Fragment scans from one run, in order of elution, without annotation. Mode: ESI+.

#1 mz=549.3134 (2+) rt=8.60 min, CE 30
Peak m/z, Relative intensity
794.4650, 222
509.3109, 135
458.2255, 462
369.1783, 306
254.1487, 220
243.1341, 169
215.1380, 455
205.0809, 659
187.0714, 295
170.0441, 186
155.0822, 198
90.0556, 203
86.0970, 999
84.0813, 194

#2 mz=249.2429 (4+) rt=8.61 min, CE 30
Peak m/z, Relative intensity
603.5626, 76
577.5439, 55
576.5446, 167
490.4365, 64
465.4254, 78
464.4179, 233
358.8453, 75
358.3432, 128
302.7838, 55
302.2790, 101
204.1401, 44
161.0967, 45
141.1472, 82
140.1439, 999

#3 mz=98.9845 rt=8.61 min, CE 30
Peak m/z, Relative intensity
98.9845, 999
83.0862, 12
81.0707, 6
79.0550, 8
72.0452, 8
71.0499, 14
70.0657, 6
58.0299, 6
55.0552, 11

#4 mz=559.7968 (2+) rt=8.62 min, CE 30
Peak m/z, Relative intensity
888.4333, 182
789.3502, 274
772.3403, 211
771.3438, 169
557.2059, 154
231.1713, 234
217.1001, 258
189.1049, 999
172.0790, 153
159.1119, 176
132.1019, 448
129.1024, 307
86.0969, 739
84.0813, 224

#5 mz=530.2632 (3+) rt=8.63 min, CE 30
Peak m/z, Relative intensity
908.4824, 211
683.3749, 174
682.3594, 159
665.3381, 599
637.3161, 160
636.8129, 338
636.3102, 521
628.3029, 416
627.7926, 694
513.7549, 197
287.1510, 364
177.0872, 999
136.0764, 865
120.0800, 267

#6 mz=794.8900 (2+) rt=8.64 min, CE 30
Peak m/z, Relative intensity
1271.6078, 244
908.4564, 203
684.3417, 206
666.3497, 203
665.3338, 678
636.8129, 369
636.3082, 999
628.2981, 494
627.8073, 815
550.3218, 264
304.1777, 221
287.1510, 213
177.0864, 282
136.0765, 695

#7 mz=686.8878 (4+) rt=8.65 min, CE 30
Peak m/z, Relative intensity
932.0388, 472
931.5328, 460
796.4565, 366
795.9506, 859
795.4614, 854
771.4063, 354
770.4053, 948
760.4431, 387
759.9276, 466
695.8880, 348
686.8939, 999
682.8793, 322
682.6456, 406
641.3592, 354

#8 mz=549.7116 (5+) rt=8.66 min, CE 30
Peak m/z, Relative intensity
796.4649, 177
795.9522, 308
795.4620, 645
771.4004, 367
770.4068, 999
759.9501, 201
742.4170, 320
695.8932, 226
641.3611, 520
622.0283, 259
621.6898, 543
621.3510, 613
512.3220, 181
215.1381, 205

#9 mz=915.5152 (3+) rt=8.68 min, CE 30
Peak m/z, Relative intensity
1238.6849, 83
915.5118, 999
910.8471, 98
910.5106, 257
910.1716, 368
909.8358, 224
904.1604, 62
873.8224, 159
873.4741, 254
873.1600, 347
872.8169, 251
867.4873, 57
867.1481, 65
253.1644, 79

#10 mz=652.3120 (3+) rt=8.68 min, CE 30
Peak m/z, Relative intensity
996.4955, 483
826.9011, 394
760.8658, 403
663.3417, 414
528.2351, 412
526.2715, 756
314.1359, 999
266.1227, 420
261.1575, 453
239.1492, 418
205.0644, 430
187.0546, 390
171.1133, 527
159.0586, 410

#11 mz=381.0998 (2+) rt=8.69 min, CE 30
Peak m/z, Relative intensity
354.8368, 35
298.0523, 248
295.0739, 42
235.0221, 77
231.0444, 173
220.0420, 84
217.0633, 119
177.0326, 165
176.0716, 96
161.0464, 47
160.0428, 999
130.0508, 98
122.0278, 42
114.0379, 183

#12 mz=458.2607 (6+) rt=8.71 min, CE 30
Peak m/z, Relative intensity
2524.1013, 411
1510.5369, 372
795.9536, 505
795.4639, 700
760.4479, 478
696.4012, 402
641.3637, 774
622.3555, 385
512.3220, 819
466.5127, 372
357.3541, 803
347.2701, 372
270.1915, 731
253.1639, 999

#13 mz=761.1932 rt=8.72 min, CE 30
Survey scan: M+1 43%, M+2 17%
Peak m/z, Relative intensity
527.1318, 165
473.1199, 109
352.0666, 84
298.0530, 999
297.0890, 139
295.0739, 131
235.0220, 220
231.0446, 502
217.0635, 186
177.0327, 321
176.0715, 162
160.0428, 102
145.0613, 83
130.0495, 268

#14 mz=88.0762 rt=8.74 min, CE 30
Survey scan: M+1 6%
Peak m/z, Relative intensity
88.0763, 999
72.9989, 29
72.0452, 6
70.0662, 247
69.0707, 21
56.0503, 15
55.0552, 5

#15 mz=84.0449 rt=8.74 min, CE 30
Peak m/z, Relative intensity
84.0454, 999
71.9525, 8
56.0503, 197
55.0552, 74

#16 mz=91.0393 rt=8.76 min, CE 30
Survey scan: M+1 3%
Peak m/z, Relative intensity
77.0410, 189
73.0461, 269
72.0818, 999
70.0662, 103
65.0395, 52
59.0309, 416
58.0345, 47

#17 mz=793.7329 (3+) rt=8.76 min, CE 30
Peak m/z, Relative intensity
1228.6451, 258
1227.6655, 279
1116.5626, 302
1115.5754, 698
1114.5583, 999
1027.5447, 328
956.4976, 436
756.4219, 317
619.3185, 239
568.2581, 238
563.2804, 287
562.7829, 665
554.2706, 582
518.2676, 473

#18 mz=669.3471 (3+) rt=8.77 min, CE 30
Peak m/z, Relative intensity
1008.5983, 333
1007.5965, 414
937.5479, 353
936.5413, 443
886.3773, 701
587.4233, 299
569.2617, 322
530.1981, 391
459.3335, 290
260.1955, 322
244.1295, 511
226.1188, 999
213.0880, 337
147.1127, 315

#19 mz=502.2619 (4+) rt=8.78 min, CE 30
Peak m/z, Relative intensity
1468.5046, 519
1068.1013, 522
1007.5966, 679
1003.2425, 483
937.5752, 699
569.2617, 884
504.8058, 711
504.3006, 999
469.2870, 600
468.7763, 546
435.8315, 526
244.1295, 584
226.1184, 612
147.1127, 866

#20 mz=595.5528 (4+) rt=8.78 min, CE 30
Peak m/z, Relative intensity
946.9847, 318
765.4045, 476
761.3836, 304
677.3492, 574
668.3444, 353
631.9935, 517
631.6621, 549
628.3476, 283
577.2806, 290
568.2710, 509
563.2804, 443
562.7863, 375
554.7688, 294
518.2782, 999

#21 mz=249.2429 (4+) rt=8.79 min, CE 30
Peak m/z, Relative intensity
603.5609, 69
577.5439, 50
576.5500, 139
490.4365, 56
465.4253, 90
464.4177, 294
358.3433, 160
302.2794, 143
245.7219, 62
204.1373, 45
161.0967, 88
141.1465, 100
140.1439, 999
71.2583, 54

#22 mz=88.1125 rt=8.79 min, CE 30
Peak m/z, Relative intensity
72.9988, 91
72.0817, 30
70.0662, 999
69.0708, 41
68.0504, 22
60.0818, 21
56.0507, 44

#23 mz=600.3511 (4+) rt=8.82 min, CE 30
Peak m/z, Relative intensity
886.4774, 172
838.4778, 368
837.9944, 628
828.9797, 177
789.9603, 233
690.4093, 400
689.9091, 778
689.3929, 999
681.3798, 189
680.8909, 296
558.9940, 269
460.2686, 360
459.9409, 509
183.1496, 259

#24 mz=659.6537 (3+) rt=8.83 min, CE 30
Peak m/z, Relative intensity
1227.6655, 277
1115.5847, 440
1114.5535, 999
1027.5449, 316
956.5037, 567
814.9000, 266
814.3852, 456
800.4023, 285
756.4253, 386
750.3000, 384
462.1662, 229
226.1187, 546
209.0916, 243
136.0760, 524

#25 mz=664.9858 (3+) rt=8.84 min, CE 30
Peak m/z, Relative intensity
1179.6351, 368
1131.5841, 372
1130.5739, 738
1067.5718, 653
1066.5763, 999
972.5027, 570
908.5083, 369
772.4216, 353
750.3076, 438
462.1662, 503
359.1549, 550
226.1182, 966
209.0916, 596
184.1078, 356

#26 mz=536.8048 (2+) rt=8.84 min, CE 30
Peak m/z, Relative intensity
863.4549, 131
862.4691, 269
750.3857, 143
749.3794, 539
635.3522, 187
634.3537, 999
438.2318, 321
367.1957, 230
326.1744, 422
211.1455, 337
183.1492, 904
147.1127, 198
129.1011, 162
86.0968, 624

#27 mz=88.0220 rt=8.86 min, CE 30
Peak m/z, Relative intensity
72.9988, 93
70.0662, 999
69.0707, 73
56.0506, 37

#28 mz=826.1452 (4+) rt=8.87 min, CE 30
Peak m/z, Relative intensity
1166.5262, 490
1158.5188, 477
1066.4806, 405
815.3855, 457
663.3578, 752
592.3148, 682
436.2286, 390
396.2260, 612
368.2255, 437
325.1874, 552
280.1290, 998
263.1016, 999
246.0765, 941
242.1517, 597

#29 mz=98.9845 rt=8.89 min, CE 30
Peak m/z, Relative intensity
98.9845, 999
83.0862, 12
81.0707, 16
79.0550, 8
72.0452, 9
71.0499, 13
70.0657, 11
55.0552, 8

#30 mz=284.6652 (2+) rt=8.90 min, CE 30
Peak m/z, Relative intensity
422.2548, 37
421.2534, 252
404.2298, 38
375.2542, 52
304.1770, 247
288.1551, 50
287.1506, 313
245.1275, 38
166.0869, 195
121.0847, 68
120.0811, 999
112.0872, 38
72.0817, 230
58.0659, 56

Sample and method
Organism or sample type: Homo sapiens
Instrument: Agilent 6545 QTOF
Material: breast cancer cells
Strain: MDA-MB-231
Genotype: control (empty vector)
Extract: 80% methanol
Run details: chromatography: Reversed phase; Agilent InfityLab Poroshell 120 SB-C18 (100 x 2.1mm, 2.7um)
Project: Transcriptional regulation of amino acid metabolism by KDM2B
